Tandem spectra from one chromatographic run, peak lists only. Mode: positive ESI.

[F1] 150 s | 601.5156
601.512 100
149.134 11
95.084 8
589.530 8
69.065 6
81.076 6
83.084 6
93.067 6
109.101 6
121.103 6
163.145 6
263.228 6
265.248 6
314.284 6
67.052 3
97.099 3
111.115 3
123.116 3
133.099 3
135.123 3
159.121 3
217.195 3
239.238 3
245.233 3
263.240 3
265.234 3
313.258 3
313.268 3
313.303 3
314.294 3
315.276 3
339.277 3
416.220 3
599.656 3

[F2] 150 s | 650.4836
184.076 100
650.489 13
133.091 4
125.006 2
145.102 2
186.068 2
341.299 2
509.384 2
601.498 2
601.522 2
648.423 2

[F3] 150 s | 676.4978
184.074 100
676.491 36
535.481 11
535.507 9
312.259 6
365.246 6
650.460 6
185.071 3
285.243 3
287.240 3
311.239 3
313.268 3
650.489 3

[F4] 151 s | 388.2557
133.084 100
101.056 50
111.039 50
290.291 50
342.107 50

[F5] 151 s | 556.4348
177.121 100
415.309 100
550.491 100
89.051 50
133.081 50
184.072 50
371.224 50
371.235 50
415.261 50
415.278 50

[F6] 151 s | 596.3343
184.070 100
596.340 31
184.084 23
286.107 8
563.491 8

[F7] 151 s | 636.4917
184.068 100
495.393 17
133.083 8

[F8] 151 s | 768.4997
627.518 100
184.068 24
709.486 17
709.523 13
709.467 10
341.302 6
146.982 4
164.006 4
330.284 4
585.464 4
585.498 4
625.548 4
626.536 4
754.518 4

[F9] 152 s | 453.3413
176.079 100
160.042 67
210.151 67
114.033 33
160.051 33
226.195 33
336.222 33
435.307 33
435.345 33

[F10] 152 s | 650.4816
184.072 100
86.092 7
145.095 2
509.386 2
648.433 2

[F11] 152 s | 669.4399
650.403 100
650.449 100
146.983 50
184.068 50
523.466 50
545.409 50
545.448 50

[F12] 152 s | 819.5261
549.479 100
184.080 60
761.586 60
549.515 40
801.575 40
819.522 40
184.063 20
550.824 20
678.561 20
690.506 20
734.450 20
761.621 20
785.547 20

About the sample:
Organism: Homo sapiens
Mass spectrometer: ABI Sciex 6600 TripleTOF
Genotype: circLARP2 knockout
Strain: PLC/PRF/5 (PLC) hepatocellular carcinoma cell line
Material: Cultured cells
This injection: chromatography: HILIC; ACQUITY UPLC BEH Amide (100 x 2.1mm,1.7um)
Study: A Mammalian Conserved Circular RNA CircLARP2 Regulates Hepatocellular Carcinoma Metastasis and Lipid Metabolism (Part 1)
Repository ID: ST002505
